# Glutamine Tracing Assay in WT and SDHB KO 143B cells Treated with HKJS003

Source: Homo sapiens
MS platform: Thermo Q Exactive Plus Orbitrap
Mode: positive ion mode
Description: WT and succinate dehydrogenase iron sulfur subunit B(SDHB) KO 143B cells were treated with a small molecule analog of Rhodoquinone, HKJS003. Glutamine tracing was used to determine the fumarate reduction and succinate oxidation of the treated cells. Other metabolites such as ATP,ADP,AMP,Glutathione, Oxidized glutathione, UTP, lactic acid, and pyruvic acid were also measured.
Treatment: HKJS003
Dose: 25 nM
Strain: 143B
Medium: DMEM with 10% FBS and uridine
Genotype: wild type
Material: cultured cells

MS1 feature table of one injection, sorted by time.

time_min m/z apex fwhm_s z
2.24 86.070 6.2e4 23 -
2.26 544.340 3.9e5 10 1
2.26 466.330 3.6e5 13 1
2.26 357.088 3.3e5 6 -
2.26 454.293 2.9e5 9 -
2.26 760.614 2.7e5 12 -
2.26 528.385 1.6e5 9 -
2.26 811.667 1.6e5 23 -
2.26 307.111 1.5e5 7 -
2.26 432.324 1.5e5 9 -
2.26 399.358 1.4e5 10 -
2.26 422.339 1.3e5 10 -
2.26 536.372 1.3e5 10 -
2.26 800.651 1.3e5 27 -
2.26 123.081 1.2e5 17 -
2.26 233.154 9.0e4 12 -
2.26 404.356 7.9e4 9 -
2.28 520.341 4.3e5 9 1
2.28 510.357 4.2e5 10 1
2.28 816.642 2.4e5 32 1
2.28 502.360 2.0e5 12 -
2.28 398.327 2.0e5 10 -
2.28 251.185 1.2e5 7 -
2.28 802.667 1.0e5 20 -
2.28 251.164 8.0e4 13 -
2.28 520.509 7.0e4 12 -
2.31 408.324 4.4e5 9 1
2.31 288.290 2.9e5 17 -
2.31 508.341 1.9e5 9 -
2.31 518.322 1.3e5 7 -
2.31 833.241 1.1e5 71 -
2.33 371.327 4.4e5 10 1
2.33 372.310 3.5e5 9 -
2.33 759.223 2.3e5 67 -
2.33 493.377 1.7e5 9 -
2.33 486.375 1.7e5 9 -
2.33 452.314 9.7e4 9 -
2.33 411.358 8.5e4 6 -
2.33 504.343 8.5e4 9 -
2.33 731.606 8.4e4 25 -
2.33 614.484 7.4e4 186 -
2.33 181.122 5.5e4 131 -
2.36 180.102 3.1e5 10 -
2.36 758.222 2.9e5 64 -
2.36 760.221 1.8e5 49 1
2.36 491.361 1.8e5 9 -
2.36 120.081 1.7e5 12 -
2.36 230.248 1.3e5 9 -
2.36 146.118 8.8e4 9 -
2.36 812.672 7.3e4 23 -
2.36 252.269 5.8e4 9 -
2.36 232.191 5.1e4 6 -
2.38 226.180 3.6e5 7 -
2.38 274.274 3.4e5 13 -
2.38 244.191 2.3e5 7 -
2.38 280.264 2.1e5 13 -
2.38 432.281 1.4e5 9 -
2.38 832.241 1.4e5 70 -
2.38 476.307 9.8e4 7 -
2.38 834.240 7.8e4 71 -
2.38 87.092 7.6e4 150 -
2.38 787.666 7.5e4 29 -
2.38 130.154 6.6e4 39 -
2.40 268.264 1.2e5 12 -
2.40 803.671 4.1e4 20 -
2.43 272.259 2.3e5 12 -
2.43 286.274 1.9e5 12 -
2.43 240.232 1.8e5 9 -
2.43 388.254 1.6e5 10 -
2.43 164.074 1.5e5 7 -
2.43 246.243 1.3e5 9 -
2.43 785.652 8.6e4 25 -
2.43 188.144 8.0e4 17 -
2.43 531.408 7.8e4 31 -
2.43 465.346 5.8e4 6 -
2.45 344.228 2.7e5 7 -
2.45 316.285 1.7e5 12 -
2.45 254.248 1.6e5 10 -
2.45 245.186 6.4e4 6 -
2.45 313.176 5.6e4 73 -
2.45 658.510 5.6e4 109 -
2.45 167.107 5.1e4 180 -
2.45 137.071 4.4e4 10 -
2.48 219.113 2.5e5 9 -
2.48 202.086 2.1e5 9 -
2.48 289.274 4.8e4 141 -
2.48 190.032 4.3e4 13 -
2.50 176.074 4.1e5 6 -
2.50 300.202 2.5e5 6 -
2.50 283.175 1.8e5 6 -
2.50 184.061 9.8e4 6 -
2.50 138.091 8.7e4 32 -
2.52 239.139 3.6e5 10 1
2.52 196.097 2.1e5 6 -
2.52 414.333 1.7e5 6 -
2.52 815.697 1.6e5 42 1
2.52 194.081 1.4e5 7 -
2.52 284.197 1.2e5 12 -
2.52 380.256 1.1e5 6 -
2.52 134.064 1.1e5 13 -
2.52 231.171 1.1e5 9 -
2.52 186.113 7.9e4 19 -
2.52 130.164 6.1e4 26 -
2.52 292.108 5.0e4 9 -
2.52 265.130 4.7e4 6 -
2.52 229.155 4.3e4 16 -
2.55 195.123 4.5e5 19 -
2.55 369.352 1.2e5 20 -
2.57 725.558 6.8e4 25 -
2.57 352.075 5.4e4 16 -
2.57 167.016 5.1e4 32 -
2.57 284.295 4.3e4 12 -
2.57 185.129 4.1e4 88 -
2.60 223.123 8.4e4 15 -
2.60 798.541 5.4e4 38 -
2.60 128.082 3.6e4 6 -
2.62 740.557 3.7e4 19 -
2.62 178.036 3.5e4 26 -
2.62 131.165 3.2e4 13 -
2.62 796.582 2.9e4 12 -
2.65 221.075 4.6e4 20 -
2.65 186.004 3.4e4 18 -
2.67 191.130 4.9e4 207 -
2.67 118.082 4.4e4 38 -
2.70 183.092 5.6e4 15 -
2.70 75.094 3.9e4 117 -
2.70 117.066 3.5e4 10 -
2.72 267.145 2.1e5 23 -
2.72 708.512 4.1e4 115 -
2.72 202.108 3.6e4 13 -
2.74 154.990 1.6e5 9 -
2.74 192.138 1.3e5 42 -
2.74 235.098 5.7e4 12 -
2.74 762.219 4.4e4 19 -
2.74 512.416 3.1e4 6 -
2.77 246.076 3.0e5 28 1
2.77 206.191 4.1e4 119 -
2.77 143.118 3.6e4 10 -
2.79 162.058 1.6e5 29 -
2.79 163.133 4.6e4 115 -
2.79 152.017 2.8e4 12 -
2.82 483.409 3.4e4 39 -
2.82 324.217 3.0e4 12 -
2.82 98.985 2.8e4 15 -
2.82 133.064 2.7e4 19 -
2.84 120.091 3.1e4 25 -
2.84 82.066 2.8e4 25 -
2.87 89.060 5.4e4 60 -
2.87 246.152 4.0e4 39 -
2.87 121.102 3.6e4 9 -
2.87 149.060 3.1e4 34 -
2.89 169.076 3.1e5 13 1
2.89 332.331 2.4e5 26 1
2.89 168.123 5.1e4 57 -
2.89 283.122 5.1e4 32 -
2.89 180.102 3.4e4 16 -
2.91 312.363 3.0e5 45 1
2.91 272.295 6.0e4 22 -
2.91 119.085 4.7e4 42 -
2.91 561.475 3.5e4 7 -
2.91 251.185 3.2e4 9 -
2.91 269.248 3.2e4 10 -
2.91 159.100 2.9e4 23 -
2.91 634.453 2.7e4 12 -
2.94 291.102 4.4e4 19 -
2.94 527.436 3.0e4 31 -
2.96 168.139 3.4e4 48 -
2.96 590.427 3.1e4 29 -
2.99 766.535 2.7e4 12 -
2.99 532.412 2.6e4 12 -
3.01 906.260 6.8e4 58 -
3.01 908.259 4.8e4 102 -
3.01 188.129 4.4e4 41 -
3.01 137.059 4.0e4 32 -
3.01 187.108 3.9e4 25 -
3.01 230.175 3.1e4 25 -
3.04 130.087 1.5e5 63 -
3.04 206.139 1.1e5 18 -
3.04 428.276 9.2e4 138 -
3.04 130.154 6.2e4 18 -
3.04 236.165 3.6e4 58 -
3.04 168.102 2.8e4 18 -
3.06 284.331 1.7e5 37 1
3.06 161.071 1.3e5 12 -
3.06 302.085 5.0e4 15 -
3.06 576.466 4.8e4 95 -
3.06 94.046 4.4e4 31 -
3.06 538.390 4.0e4 55 -
3.06 432.281 3.8e4 124 -
3.06 255.196 3.7e4 31 -
3.06 340.394 3.2e4 25 -
3.09 304.300 4.2e5 26 1
3.09 299.094 2.2e5 19 -
3.09 301.088 1.2e5 19 -
3.09 113.060 3.5e4 13 -
3.09 143.118 3.3e4 16 -
3.09 178.159 3.2e4 13 -
3.09 509.185 2.9e4 13 -
3.09 248.237 2.8e4 20 -
3.11 263.082 7.2e4 26 -
3.11 163.112 3.8e4 95 -
3.11 163.076 3.3e4 15 -
3.11 260.186 3.1e4 31 -
3.11 177.114 2.8e4 13 -
3.11 169.097 2.7e4 12 -
3.13 181.109 3.5e5 18 -
3.13 192.069 5.9e4 28 -
3.13 512.417 3.3e4 35 -
3.13 150.059 3.0e4 12 -
3.13 280.163 2.9e4 47 -
3.13 161.096 2.7e4 12 -
3.16 244.264 1.3e5 23 -
3.16 218.081 8.9e4 31 -
3.16 178.114 6.0e4 54 -
3.16 377.326 4.4e4 112 -
3.16 215.158 4.2e4 119 -
3.16 101.116 3.8e4 31 -
3.18 171.186 6.7e4 32 -
3.18 251.201 3.1e4 19 -
3.21 279.091 3.0e5 20 1
3.21 663.454 3.3e4 45 -
3.21 141.066 2.6e4 9 -
3.21 96.064 2.6e4 12 -
3.21 152.017 2.4e4 12 -
3.23 120.048 8.6e4 19 -
3.23 358.234 4.0e4 16 -
3.23 144.102 3.4e4 39 -
3.26 146.060 1.5e5 15 -
3.26 144.066 7.6e4 29 -
3.26 72.045 3.1e4 70 -
3.28 399.250 8.8e4 202 -
3.28 284.295 4.7e4 28 -
3.28 223.169 4.3e4 44 -
3.28 326.208 2.8e4 16 -
3.28 634.453 2.8e4 10 -
3.28 180.067 2.6e4 9 -
3.30 355.064 9.5e4 13 -
3.30 237.135 8.0e4 18 -
3.30 130.164 6.5e4 19 -
3.30 124.053 6.2e4 10 -
3.30 119.086 5.2e4 34 -
3.30 118.091 4.4e4 16 -
3.30 208.133 3.8e4 25 -
3.30 369.429 3.8e4 96 -
3.30 140.127 3.5e4 35 -
3.30 164.082 3.2e4 15 -
3.30 220.206 3.2e4 50 -
3.30 533.444 3.2e4 18 -
3.33 87.100 4.8e4 12 -
3.33 185.165 4.3e4 63 -
3.33 167.099 3.8e4 13 -
3.33 119.061 3.5e4 15 -
3.33 546.401 3.3e4 29 -
3.33 351.330 3.0e4 12 -
3.35 123.051 4.7e4 9 -
3.35 235.119 4.3e4 15 -
3.35 324.217 3.3e4 19 -
3.35 204.087 3.1e4 12 -
3.35 84.064 2.8e4 31 -
3.35 205.086 2.7e4 22 -
3.38 476.307 4.4e4 15 -
3.38 515.414 3.8e4 73 -
3.38 166.098 3.7e4 23 -
3.38 149.096 3.0e4 17 -
3.38 82.066 2.7e4 23 -
3.40 168.090 1.3e5 15 -
3.40 97.040 6.6e4 20 -
3.40 164.120 4.1e4 60 -
3.40 258.279 3.7e4 16 -
3.40 124.112 3.2e4 12 -
3.40 429.279 3.1e4 16 -
3.43 139.098 1.0e5 16 -
3.43 560.471 9.7e4 102 -
3.43 178.115 9.3e4 25 -
3.43 177.114 3.4e4 23 -
3.43 182.165 3.3e4 38 -
3.43 81.071 3.2e4 34 -
3.43 286.311 3.0e4 15 -
3.43 133.080 2.8e4 15 -
3.43 237.185 2.4e4 13 -
3.45 148.043 1.9e5 16 -
3.45 170.093 1.4e5 20 -
3.45 168.978 8.7e4 144 -
3.45 246.153 4.1e4 28 -
3.45 168.102 3.1e4 20 -
3.45 202.144 2.5e4 20 -
3.47 420.332 5.6e4 181 -
3.47 179.120 5.6e4 52 -
3.47 458.122 3.6e4 42 -
3.47 200.165 2.2e4 12 -
3.50 263.096 4.0e5 19 1
3.50 457.129 1.0e5 44 -
3.50 180.130 8.2e4 57 -
3.50 176.038 7.6e4 17 -
3.50 214.099 3.6e4 36 -
3.52 199.133 3.5e4 58 -
3.52 160.097 2.7e4 7 -
3.55 119.049 6.5e4 51 -
3.55 478.108 5.5e4 28 -
3.55 188.092 4.3e4 17 -
3.55 168.139 3.8e4 29 -
3.55 160.043 2.9e4 15 -
3.55 248.238 2.9e4 10 -
3.55 228.269 2.7e4 22 -
3.57 91.055 2.6e5 66 -
3.57 196.133 7.9e4 57 -
3.57 132.081 5.2e4 89 -
3.57 193.109 3.8e4 15 -
3.57 123.092 3.3e4 20 -
3.57 561.475 2.9e4 20 -
3.57 121.088 2.6e4 9 -
3.60 522.598 7.9e4 115 -
3.60 533.443 3.6e4 10 -
3.60 269.248 3.3e4 64 -
3.60 188.111 3.0e4 22 -
3.60 121.102 3.0e4 17 -
3.60 634.453 2.8e4 9 -
3.60 97.065 2.6e4 16 -
3.60 811.603 2.3e4 9 -
3.62 178.133 5.0e4 50 -
3.62 106.087 3.6e4 15 -
3.62 120.091 3.0e4 22 -
3.62 135.081 2.5e4 26 -
3.64 177.139 3.1e4 29 -
3.64 126.055 3.0e4 22 -
3.64 168.123 3.0e4 9 -
3.64 88.073 2.5e4 13 -
3.64 149.060 2.4e4 9 -
3.64 168.113 2.3e4 13 -
3.67 139.123 4.4e5 157 1
3.67 167.154 1.0e5 6 -
3.67 551.632 6.2e4 99 -
3.67 313.366 3.8e4 9 -
3.67 166.098 3.5e4 9 -
3.67 476.307 3.2e4 17 -
3.67 137.108 3.1e4 10 -
3.69 121.040 3.2e5 19 -
3.69 252.109 7.0e4 20 -
3.69 130.155 4.7e4 15 -
3.69 118.091 4.3e4 15 -
3.69 150.128 3.9e4 99 -
3.69 571.461 3.3e4 20 -
3.72 117.066 3.2e4 17 -
3.72 130.050 2.7e4 25 -
3.74 134.060 3.1e5 6 -
3.74 139.050 2.6e5 19 -
3.74 178.129 5.9e4 55 -
3.74 120.056 5.2e4 16 -
3.74 170.129 3.0e4 22 -
3.74 227.201 2.8e4 16 -
3.74 93.045 2.4e4 12 -
3.74 200.128 2.3e4 20 -
3.77 244.154 1.4e5 26 -
3.77 131.156 4.8e4 187 -
3.77 336.311 4.6e4 109 -
3.77 190.032 3.4e4 54 -
3.77 230.175 2.7e4 10 -
3.77 131.082 2.1e4 15 -
3.79 170.072 1.1e5 15 -
3.79 170.071 5.8e4 19 -
3.79 265.109 4.2e4 15 -
3.79 222.112 3.1e4 7 -
3.79 124.041 3.0e4 30 -
3.79 167.118 2.4e4 20 -
3.81 980.278 3.4e4 16 -
3.81 114.055 3.0e4 19 -
3.81 148.087 2.5e4 16 -
3.84 196.078 1.9e5 13 -
3.84 106.066 3.5e4 28 -
3.84 100.040 3.2e4 25 -
3.84 188.129 2.8e4 33 -
3.86 274.055 6.5e4 16 -
3.86 371.163 5.1e4 74 -
3.86 118.091 4.6e4 64 -
3.86 206.118 4.2e4 57 -
3.86 161.096 4.1e4 36 -
3.86 186.004 4.0e4 71 -
3.86 237.185 3.1e4 22 -
3.86 398.174 3.1e4 17 -
3.89 124.076 2.0e5 17 -
3.89 171.078 1.3e5 14 -
3.89 532.440 8.6e4 166 -
3.89 124.040 6.6e4 23 -
3.89 130.164 6.4e4 123 -
3.89 236.060 4.3e4 112 -
3.89 185.165 3.9e4 49 -
3.89 195.081 3.8e4 16 -
3.89 212.033 3.4e4 58 -
3.89 747.573 3.3e4 10 -
3.89 153.077 2.9e4 28 -
3.89 236.073 2.9e4 16 -
3.91 319.285 3.9e4 80 -
3.91 251.201 3.4e4 35 -
3.91 634.453 3.3e4 32 -
3.91 168.102 3.3e4 52 -
3.91 149.082 3.1e4 44 -
3.91 186.222 3.0e4 26 -
3.93 230.248 1.5e5 29 1
3.93 122.060 4.7e4 26 -
3.93 264.125 4.6e4 148 -
